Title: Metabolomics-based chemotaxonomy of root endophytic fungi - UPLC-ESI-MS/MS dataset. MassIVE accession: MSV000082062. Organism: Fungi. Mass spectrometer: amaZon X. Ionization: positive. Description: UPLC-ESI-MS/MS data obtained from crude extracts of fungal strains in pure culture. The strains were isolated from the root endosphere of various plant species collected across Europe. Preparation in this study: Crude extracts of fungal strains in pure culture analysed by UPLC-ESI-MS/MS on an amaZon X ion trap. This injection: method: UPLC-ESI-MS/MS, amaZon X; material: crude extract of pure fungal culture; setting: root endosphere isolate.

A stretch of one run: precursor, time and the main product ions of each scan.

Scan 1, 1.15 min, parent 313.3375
296.157 71.4 | 295.034 78.2 | 294.085 100.0 |
285.977 33.1 | 284.056 33.9 | 282.107 29.3 |
281.050 31.8 | 268.066 35.7 | 264.205 36.2 |
256.026 29.8 | 251.979 32.5 | 239.136 47.3 |
237.180 35.0 | 230.025 31.0 | 149.059 30.7 |
145.024 38.5 | 143.084 31.7 | 129.002 49.4

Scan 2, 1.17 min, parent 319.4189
302.104 41.1 | 301.088 100.0 | 300.261 7.8 |
300.067 22.8 | 297.791 6.3 | 284.136 17.2 |
283.070 87.2 | 267.084 20.8 | 265.013 9.3 |
257.036 7.5 | 255.040 6.5 | 249.016 10.2 |
243.045 6.3 | 232.051 9.0 | 231.026 34.5 |
218.991 13.8 | 217.110 7.0 | 205.014 6.3

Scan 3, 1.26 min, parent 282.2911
266.275 20.1 | 265.138 100.0 | 264.132 29.4 |
263.077 60.8 | 262.070 20.2 | 250.010 11.7 |
249.054 37.8 | 248.196 16.6 | 247.159 98.1 |
245.159 22.0 | 220.029 9.8 | 205.039 24.0 |
180.022 10.2 | 177.098 10.9 | 163.103 18.9 |
149.051 16.0 | 135.079 18.3 | 123.071 9.7

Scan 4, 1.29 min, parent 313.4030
296.343 16.8 | 296.040 39.0 | 295.098 100.0 |
294.175 71.2 | 293.898 28.3 | 282.122 17.2 |
281.067 32.0 | 279.930 23.5 | 277.214 32.9 |
275.894 16.3 | 257.224 65.3 | 252.085 16.8 |
187.992 27.2 | 172.182 16.5 | 137.038 29.2 |
123.086 40.3 | 111.063 23.3 | 109.110 27.6

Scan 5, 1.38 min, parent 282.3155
266.157 11.0 | 265.188 100.0 | 264.083 22.9 |
263.158 77.3 | 262.048 18.6 | 249.986 11.1 |
248.968 29.2 | 248.214 16.0 | 247.190 91.0 |
245.268 13.6 | 205.074 22.3 | 180.035 28.1 |
177.086 19.9 | 163.208 22.0 | 149.094 27.4 |
135.049 16.0 | 111.049 11.7 | 109.131 27.8

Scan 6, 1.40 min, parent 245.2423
228.788 35.1 | 227.982 39.1 | 227.103 58.1 |
226.090 66.0 | 225.031 57.9 | 223.977 18.7 |
217.003 100.0 | 207.209 25.2 | 199.020 18.9 |
189.054 18.1 | 184.997 32.5 | 181.053 17.9 |
179.178 15.2 | 137.836 15.3 | 135.058 14.4 |
133.040 23.4 | 129.072 18.6 | 120.111 99.6

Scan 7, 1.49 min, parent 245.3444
228.962 20.2 | 227.941 18.6 | 226.934 36.1 |
226.061 34.5 | 225.042 18.9 | 217.052 78.3 |
215.083 15.0 | 213.981 20.2 | 201.975 14.1 |
200.163 13.1 | 199.011 31.4 | 198.131 10.6 |
197.865 12.9 | 162.928 15.5 | 153.138 24.0 |
147.084 21.2 | 120.063 100.0 | 111.084 10.9

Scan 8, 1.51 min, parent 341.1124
324.254 22.9 | 324.049 46.7 | 323.156 70.2 |
322.131 93.1 | 320.986 100.0 | 319.028 26.1 |
314.057 27.6 | 312.129 90.0 | 309.183 42.5 |
308.132 25.1 | 305.998 25.3 | 295.046 22.6 |
282.085 37.0 | 266.121 33.1 | 247.169 33.6 |
226.925 33.2 | 225.033 24.6 | 135.051 22.7

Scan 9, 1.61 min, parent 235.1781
217.079 76.1 | 216.046 58.0 | 207.005 73.9 |
203.007 77.1 | 199.044 29.3 | 191.918 34.4 |
191.121 100.0 | 189.949 34.0 | 189.070 64.8 |
185.087 44.3 | 176.045 23.1 | 174.985 38.3 |
160.985 23.0 | 159.098 98.4 | 151.020 24.5 |
148.951 34.8 | 147.041 27.6 | 137.081 26.1

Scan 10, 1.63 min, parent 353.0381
336.303 11.1 | 336.098 30.8 | 335.118 48.8 |
334.067 100.0 | 333.273 12.5 | 333.054 38.3 |
332.058 17.3 | 321.037 11.1 | 320.115 17.2 |
318.982 17.3 | 317.317 11.1 | 317.078 12.1 |
307.105 57.6 | 288.805 11.1 | 276.923 12.6 |
241.041 12.1 | 220.009 10.9 | 209.085 18.7

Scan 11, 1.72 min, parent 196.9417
193.928 66.9 | 178.865 58.3 | 178.080 21.0 |
177.157 22.2 | 176.897 43.5 | 174.864 30.4 |
155.955 10.2 | 153.894 14.7 | 136.038 100.0 |
135.034 83.0 | 131.112 45.6 | 124.115 80.3 |
111.113 26.9

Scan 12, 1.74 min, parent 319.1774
302.123 22.7 | 301.208 23.5 | 301.022 88.9 |
300.118 35.7 | 299.265 18.0 | 299.041 64.9 |
283.067 100.0 | 281.153 9.3 | 267.011 25.1 |
266.051 7.6 | 259.092 14.5 | 257.083 11.7 |
249.057 8.5 | 230.958 31.8 | 215.161 8.0 |
205.094 7.7 | 202.969 8.2 | 151.039 6.9
